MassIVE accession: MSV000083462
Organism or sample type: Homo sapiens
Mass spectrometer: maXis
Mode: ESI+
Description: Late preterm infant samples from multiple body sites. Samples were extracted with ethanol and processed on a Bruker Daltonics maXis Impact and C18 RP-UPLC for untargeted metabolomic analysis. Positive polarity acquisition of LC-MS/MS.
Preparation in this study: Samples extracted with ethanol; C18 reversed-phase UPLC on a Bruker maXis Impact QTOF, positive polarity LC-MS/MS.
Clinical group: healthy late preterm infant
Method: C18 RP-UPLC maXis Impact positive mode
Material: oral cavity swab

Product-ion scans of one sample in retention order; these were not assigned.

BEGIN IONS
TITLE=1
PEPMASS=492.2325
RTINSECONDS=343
89.063 6
105.036 42
129.055 11
149.026 26
149.063 100
150.067 11
163.079 85
164.082 10
197.014 4
215.027 11
233.083 25
245.075 6
261.116 7
267.060 4
277.074 30
285.071 7
334.106 4
375.148 7
381.102 31
489.304 4
END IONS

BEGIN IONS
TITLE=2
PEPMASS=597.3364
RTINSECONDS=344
125.098 7
135.083 3
163.079 4
183.103 4
189.118 5
211.100 8
227.132 6
285.076 5
315.097 4
319.152 4
337.108 5
371.221 4
387.247 5
407.065 21
408.067 5
409.066 4
409.230 19
410.231 6
437.217 8
594.344 3
595.353 32
597.336 100
END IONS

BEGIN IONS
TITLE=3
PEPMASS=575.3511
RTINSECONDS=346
125.099 6
171.105 5
189.117 10
227.131 15
245.144 5
261.115 56
262.119 11
335.227 5
337.111 100
338.114 23
365.144 28
366.145 6
387.244 6
END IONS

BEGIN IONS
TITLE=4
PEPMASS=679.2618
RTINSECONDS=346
337.110 49
338.116 9
365.143 100
366.146 19
END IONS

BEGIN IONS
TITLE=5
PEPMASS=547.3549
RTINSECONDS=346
233.083 19
261.117 5
335.225 4
337.111 91
338.115 21
545.367 8
547.355 100
END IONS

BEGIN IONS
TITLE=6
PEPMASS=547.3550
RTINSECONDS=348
233.081 17
261.113 10
337.110 100
338.114 21
339.121 6
545.367 13
547.358 82
END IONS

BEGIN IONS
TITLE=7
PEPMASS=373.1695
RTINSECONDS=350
105.036 18
121.033 8
149.064 23
163.049 4
163.079 9
179.075 14
189.117 4
268.268 100
269.272 23
371.282 13
373.169 13
END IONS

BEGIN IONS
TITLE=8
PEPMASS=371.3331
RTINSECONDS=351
268.268 100
269.271 17
END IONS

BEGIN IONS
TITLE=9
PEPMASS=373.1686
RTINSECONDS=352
105.036 26
107.087 5
121.032 30
137.100 6
149.063 28
163.079 12
179.005 7
179.071 30
215.025 17
237.070 5
239.075 6
268.268 100
269.272 32
371.283 14
373.168 71
END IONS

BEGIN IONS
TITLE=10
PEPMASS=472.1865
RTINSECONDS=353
95.053 5
105.035 12
149.061 5
157.104 6
159.045 6
163.078 12
163.115 7
215.028 5
232.095 5
233.083 36
234.087 5
261.114 100
262.115 16
285.067 5
355.190 5
415.193 5
453.342 4
END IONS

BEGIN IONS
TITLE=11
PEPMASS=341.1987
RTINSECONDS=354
95.050 4
105.036 97
106.037 7
163.079 100
164.081 5
215.029 7
259.175 4
283.032 5
285.133 5
341.199 39
END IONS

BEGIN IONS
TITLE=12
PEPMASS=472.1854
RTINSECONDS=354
93.072 4
95.086 5
105.037 6
105.073 5
116.988 5
117.071 4
149.063 9
153.099 5
163.078 12
169.101 4
215.023 4
233.081 34
241.103 4
261.114 100
262.115 14
263.185 5
369.204 6
371.216 4
415.198 9
END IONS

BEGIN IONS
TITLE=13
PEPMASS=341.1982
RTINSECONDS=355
105.035 100
106.039 5
149.062 4
163.078 93
164.081 8
285.134 13
341.199 51
END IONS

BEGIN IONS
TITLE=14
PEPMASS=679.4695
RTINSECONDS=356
335.224 3
337.110 22
338.115 6
341.202 2
349.154 3
351.168 2
363.126 7
365.142 53
366.146 11
367.159 5
385.179 2
679.470 100
END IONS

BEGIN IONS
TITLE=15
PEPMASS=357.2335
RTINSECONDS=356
105.036 100
121.031 59
133.067 14
145.103 4
149.063 9
157.090 4
161.063 7
163.078 78
179.074 36
215.029 5
355.286 12
END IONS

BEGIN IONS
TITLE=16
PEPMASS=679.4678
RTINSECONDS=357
335.226 3
337.109 19
338.112 4
363.128 3
365.090 2
365.141 41
366.145 9
367.150 2
367.212 3
677.450 2
679.468 100
END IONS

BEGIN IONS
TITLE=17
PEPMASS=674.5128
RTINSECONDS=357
89.061 4
117.094 23
133.090 5
149.063 10
163.077 13
175.135 20
177.114 5
189.113 5
233.177 9
292.893 6
333.215 5
335.226 6
337.108 46
359.190 5
363.126 6
365.142 100
366.146 7
367.170 4
415.247 4
443.077 6
593.251 5
657.479 4
END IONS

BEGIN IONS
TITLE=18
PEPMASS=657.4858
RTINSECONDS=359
117.093 38
149.062 12
175.132 9
189.114 14
227.132 25
337.109 88
338.113 93
339.115 78
340.118 51
341.134 17
341.198 16
345.172 9
347.187 13
360.152 11
369.201 17
371.086 13
415.238 17
469.051 53
470.058 10
619.232 100
620.234 17
637.250 19
END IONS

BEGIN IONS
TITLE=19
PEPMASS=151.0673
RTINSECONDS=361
77.041 25
95.051 33
96.054 4
105.037 100
106.040 16
149.062 18
END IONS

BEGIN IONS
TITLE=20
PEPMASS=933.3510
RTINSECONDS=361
469.053 8
619.232 100
620.235 36
621.234 11
637.242 12
END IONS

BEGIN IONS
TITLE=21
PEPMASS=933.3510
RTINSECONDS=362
469.053 9
619.233 100
620.236 35
621.234 12
637.243 12
638.247 4
END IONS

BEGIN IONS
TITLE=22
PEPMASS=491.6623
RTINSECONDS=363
105.035 45
149.062 70
150.066 8
179.005 5
197.015 8
215.026 13
267.058 7
285.069 10
334.101 100
335.104 12
371.085 13
389.096 11
475.113 31
476.116 9
END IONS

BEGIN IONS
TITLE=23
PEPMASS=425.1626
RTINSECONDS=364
105.035 8
131.085 3
136.923 3
149.062 17
150.065 5
152.995 5
163.079 3
174.000 3
180.992 11
190.957 4
199.001 3
341.138 5
359.142 2
425.163 100
END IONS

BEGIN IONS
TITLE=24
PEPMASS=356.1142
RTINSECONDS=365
105.035 44
149.062 100
150.066 5
179.003 4
197.015 7
215.026 15
285.067 4
END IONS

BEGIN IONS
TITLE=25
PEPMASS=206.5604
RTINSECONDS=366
56.969 4
77.040 16
95.052 21
105.036 100
106.042 7
117.002 5
150.986 28
151.988 7
160.995 18
168.996 19
179.005 47
197.014 90
198.018 6
END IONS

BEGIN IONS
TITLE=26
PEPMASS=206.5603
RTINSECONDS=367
77.040 14
95.052 22
105.037 100
106.043 5
150.988 26
160.994 19
165.994 4
168.998 9
179.005 27
180.012 6
197.015 68
198.024 4
END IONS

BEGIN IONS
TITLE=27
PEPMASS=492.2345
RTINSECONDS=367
105.035 43
149.062 71
150.065 7
197.014 7
215.025 12
267.057 7
285.069 10
334.101 100
335.103 10
345.068 5
371.086 14
389.097 10
475.113 29
476.116 7
END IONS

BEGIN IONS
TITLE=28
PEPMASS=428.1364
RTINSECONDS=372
95.049 7
105.035 98
106.037 8
127.041 7
149.062 60
163.031 24
179.002 10
181.038 15
197.013 21
215.027 26
245.038 27
246.041 7
263.048 33
267.055 17
271.076 100
272.082 8
283.029 10
285.067 31
289.061 8
359.148 7
367.073 7
425.159 10
END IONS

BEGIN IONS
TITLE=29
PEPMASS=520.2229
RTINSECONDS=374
105.035 19
149.062 100
150.065 11
163.079 9
184.076 49
185.079 5
193.088 6
261.112 5
373.229 5
517.326 5
END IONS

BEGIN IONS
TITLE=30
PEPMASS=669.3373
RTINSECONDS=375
261.106 5
337.108 35
338.113 5
353.163 10
353.203 6
355.218 18
369.200 5
371.213 17
373.230 100
374.232 19
375.236 5
391.241 34
392.244 8
669.337 17
END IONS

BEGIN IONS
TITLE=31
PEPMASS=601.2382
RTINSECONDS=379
149.061 13
215.022 10
250.113 10
261.110 22
267.058 13
280.128 14
285.068 14
301.128 13
315.097 9
331.143 13
337.110 34
361.151 19
361.654 9
365.140 100
366.145 14
389.048 15
391.164 9
407.062 96
408.063 14
409.058 30
410.067 15
421.175 10
END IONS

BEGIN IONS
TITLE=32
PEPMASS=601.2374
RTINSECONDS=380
105.034 8
149.062 18
197.013 8
261.112 32
267.058 11
271.118 9
285.068 14
301.130 12
325.277 8
331.148 10
337.108 17
359.160 9
360.164 8
361.155 11
365.140 77
366.141 18
371.080 8
389.053 14
391.165 16
407.060 100
408.066 13
409.057 31
END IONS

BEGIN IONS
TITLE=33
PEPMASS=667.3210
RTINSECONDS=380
337.108 50
338.111 8
351.124 100
352.128 23
371.216 5
END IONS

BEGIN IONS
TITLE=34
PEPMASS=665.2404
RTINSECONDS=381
337.107 57
338.110 10
351.123 100
352.126 22
END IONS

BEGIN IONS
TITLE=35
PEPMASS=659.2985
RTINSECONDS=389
289.119 5
337.107 13
345.182 100
346.185 18
END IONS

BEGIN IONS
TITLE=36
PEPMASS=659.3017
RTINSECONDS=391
235.038 4
291.100 16
337.107 44
338.111 7
345.182 40
346.188 9
347.161 100
348.166 14
END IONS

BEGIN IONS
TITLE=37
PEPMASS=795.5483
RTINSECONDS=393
133.088 1
337.102 1
589.262 1
607.268 1
792.475 1
795.547 100
END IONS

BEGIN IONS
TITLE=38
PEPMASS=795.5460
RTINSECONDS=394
117.093 1
163.075 1
337.104 1
365.139 1
481.219 1
793.481 1
795.547 100
END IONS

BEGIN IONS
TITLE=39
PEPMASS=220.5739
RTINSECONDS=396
56.968 4
77.040 17
81.035 4
95.051 23
105.035 100
106.038 9
132.975 7
150.985 59
151.987 5
154.980 5
160.992 13
168.996 34
170.000 4
179.002 33
191.016 4
197.014 66
198.017 7
209.024 5
212.983 7
215.024 83
216.028 10
END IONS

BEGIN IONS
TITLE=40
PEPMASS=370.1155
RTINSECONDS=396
95.050 4
105.034 100
106.038 6
150.985 7
163.076 37
164.079 4
191.016 4
209.027 12
212.986 5
253.017 17
END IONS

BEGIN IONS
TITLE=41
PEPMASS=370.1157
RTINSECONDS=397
95.049 5
105.035 100
106.039 6
150.985 8
163.076 34
164.079 6
209.026 11
212.986 5
253.017 15
END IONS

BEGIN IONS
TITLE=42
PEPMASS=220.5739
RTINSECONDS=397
56.967 5
77.039 11
95.050 25
105.035 100
106.039 11
117.002 6
132.975 6
148.989 5
150.986 50
160.992 16
168.997 17
179.002 30
197.014 58
198.017 4
209.029 4
215.024 92
216.028 7
219.019 6
END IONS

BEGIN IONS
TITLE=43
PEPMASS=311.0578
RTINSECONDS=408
95.050 6
105.034 77
149.060 100
150.984 33
163.074 7
167.985 5
168.997 13
179.006 8
197.011 11
212.985 10
215.024 31
253.015 7
END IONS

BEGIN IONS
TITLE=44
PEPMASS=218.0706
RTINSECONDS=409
77.040 11
81.036 4
95.050 19
105.034 100
106.037 6
130.980 4
132.973 7
148.991 5
150.985 78
160.993 8
168.995 43
179.003 18
197.013 36
200.982 5
209.026 5
212.984 11
215.024 54
END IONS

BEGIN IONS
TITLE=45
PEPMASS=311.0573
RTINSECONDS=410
105.034 72
149.060 100
150.984 19
168.995 9
179.003 11
197.012 10
209.031 6
212.985 10
215.022 26
253.019 9
END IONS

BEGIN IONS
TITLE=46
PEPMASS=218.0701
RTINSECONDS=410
77.040 14
81.035 5
95.049 23
96.053 4
105.034 100
106.038 6
126.984 6
132.970 5
150.985 97
151.992 6
160.994 5
167.999 6
168.995 52
179.000 13
197.012 33
209.030 5
212.985 10
215.023 71
END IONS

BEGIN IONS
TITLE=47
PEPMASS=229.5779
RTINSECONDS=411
77.040 5
95.050 10
105.034 62
160.991 13
163.075 4
179.003 29
197.012 52
215.023 100
216.026 7
END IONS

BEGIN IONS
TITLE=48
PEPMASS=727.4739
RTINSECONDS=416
89.063 51
102.071 17
121.069 29
124.085 21
133.090 100
144.081 18
146.098 12
147.085 16
155.104 13
165.095 23
166.095 15
177.117 46
221.145 13
247.213 58
248.216 12
291.240 46
407.215 15
451.242 17
495.268 13
724.445 57
724.949 46
725.452 26
END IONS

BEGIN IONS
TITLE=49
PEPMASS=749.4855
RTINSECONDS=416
87.047 12
89.063 47
102.070 12
121.068 25
124.084 18
133.090 100
144.081 23
146.098 12
147.085 15
155.104 12
165.095 18
166.095 23
177.117 53
221.144 16
247.212 61
291.240 48
407.214 18
451.241 21
495.268 16
746.459 70
746.962 60
747.468 34
END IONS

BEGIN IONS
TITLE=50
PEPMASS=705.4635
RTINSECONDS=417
87.047 12
89.063 54
102.071 19
121.068 33
124.085 24
133.090 100
144.081 19
147.085 16
155.104 15
165.096 21
166.095 15
177.117 52
247.212 67
248.215 13
291.240 46
292.243 12
365.146 25
407.215 15
451.241 15
702.431 69
702.933 59
703.438 29
END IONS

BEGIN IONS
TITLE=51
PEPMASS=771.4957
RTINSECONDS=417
89.063 52
102.071 12
121.068 22
124.084 17
133.090 100
144.081 32
147.085 13
165.096 17
166.095 31
177.118 55
188.109 19
210.123 13
221.144 17
247.213 64
291.240 51
407.214 20
451.242 23
495.268 15
768.473 77
768.977 73
769.484 41
769.988 14
END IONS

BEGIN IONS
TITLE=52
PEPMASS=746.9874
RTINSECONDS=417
87.047 11
89.063 48
102.071 10
121.068 23
124.084 13
131.074 10
133.090 100
144.081 19
147.084 14
155.104 11
165.095 17
166.095 23
177.117 51
188.108 12
221.144 17
247.212 57
248.215 11
291.240 48
292.242 10
407.214 14
451.241 19
495.270 15
END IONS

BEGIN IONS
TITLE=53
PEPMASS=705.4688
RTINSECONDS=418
87.049 13
89.064 54
102.072 16
121.070 29
124.087 16
133.092 100
144.083 23
147.087 16
165.098 19
166.098 20
177.120 45
221.148 12
247.216 60
248.220 12
291.244 42
365.151 15
407.220 18
451.248 19
495.276 14
702.441 92
702.945 65
703.448 35
END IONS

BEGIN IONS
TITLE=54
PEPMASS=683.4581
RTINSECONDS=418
89.064 51
102.072 20
121.070 33
124.086 19
133.092 91
144.084 22
146.100 11
147.087 16
155.106 15
165.098 22
166.098 16
177.120 44
221.148 11
247.216 63
291.244 43
407.220 16
451.247 18
495.277 13
680.428 100
680.929 71
681.432 39
681.933 15
END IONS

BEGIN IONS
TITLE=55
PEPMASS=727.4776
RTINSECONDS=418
89.064 49
102.072 13
121.070 23
124.086 17
133.092 100
144.084 28
147.087 16
165.098 16
166.098 28
177.120 47
188.111 14
221.147 14
247.216 59
248.220 11
291.244 48
407.222 22
451.250 21
495.277 17
724.456 90
724.959 73
725.462 39
725.964 14
END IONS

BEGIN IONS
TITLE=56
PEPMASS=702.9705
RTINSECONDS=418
85.106 9
87.049 9
89.064 52
102.073 10
121.070 25
124.086 12
133.092 100
144.083 25
147.086 15
155.106 10
165.098 19
166.098 20
177.120 48
188.110 12
221.148 15
247.216 62
248.219 11
291.244 44
292.248 8
407.221 17
451.248 21
495.275 13
END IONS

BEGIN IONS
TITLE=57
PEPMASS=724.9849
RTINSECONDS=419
87.048 13
89.064 59
102.072 11
121.071 23
124.086 15
131.076 11
133.092 100
144.083 26
147.087 17
149.103 11
155.107 12
165.098 20
166.098 24
177.120 53
188.112 12
221.147 15
247.216 61
248.219 11
291.244 46
407.221 18
451.248 22
495.276 13
END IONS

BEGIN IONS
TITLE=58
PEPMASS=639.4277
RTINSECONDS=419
87.049 7
89.064 39
102.073 12
121.070 30
124.086 13
133.092 65
144.084 18
147.087 14
165.098 13
166.098 12
177.120 29
221.149 8
247.217 39
248.221 9
291.245 23
407.222 12
451.250 14
495.276 12
636.402 100
636.904 69
637.405 34
637.907 10
END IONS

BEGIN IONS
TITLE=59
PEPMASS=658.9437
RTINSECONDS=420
87.048 10
89.064 54
102.073 13
121.071 33
124.087 16
133.092 100
144.083 25
147.088 18
149.103 12
165.098 22
166.098 21
177.120 48
188.112 12
221.148 13
247.216 69
248.221 12
291.245 49
292.248 10
363.193 11
407.221 19
451.250 23
495.278 18
END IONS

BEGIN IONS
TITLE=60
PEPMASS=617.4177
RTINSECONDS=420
87.049 7
89.064 36
102.072 12
121.070 32
124.086 11
133.092 64
144.084 13
147.087 12
165.099 15
166.098 12
177.121 28
221.148 8
247.217 41
248.221 9
291.245 23
407.221 13
451.249 14
495.276 10
614.387 100
614.889 70
615.390 34
615.892 12
END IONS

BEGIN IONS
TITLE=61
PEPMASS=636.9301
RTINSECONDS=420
85.106 11
87.049 11
89.064 60
102.072 15
121.070 48
124.087 17
133.092 100
144.084 31
147.087 23
149.103 11
155.107 10
165.099 23
166.098 24
177.120 54
188.113 14
221.147 14
247.217 76
248.220 16
291.245 45
407.222 22
451.249 25
495.277 20
END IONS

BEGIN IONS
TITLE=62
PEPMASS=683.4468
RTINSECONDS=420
89.064 8
102.072 2
121.070 6
133.092 15
144.084 5
147.087 3
149.102 3
165.099 3
166.098 4
177.120 8
221.149 2
247.217 9
291.244 6
365.151 2
366.155 2
407.221 2
451.251 4
495.279 3
680.430 16
680.931 12
681.433 6
683.439 100
END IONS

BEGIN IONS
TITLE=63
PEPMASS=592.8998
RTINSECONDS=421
85.105 15
87.048 11
89.064 68
102.072 13
121.070 56
124.086 16
133.092 100
144.083 29
147.087 24
149.103 14
165.098 20
166.097 19
177.120 51
188.111 12
221.147 13
247.215 74
248.219 12
291.244 41
363.192 11
407.218 28
451.247 27
495.275 23
END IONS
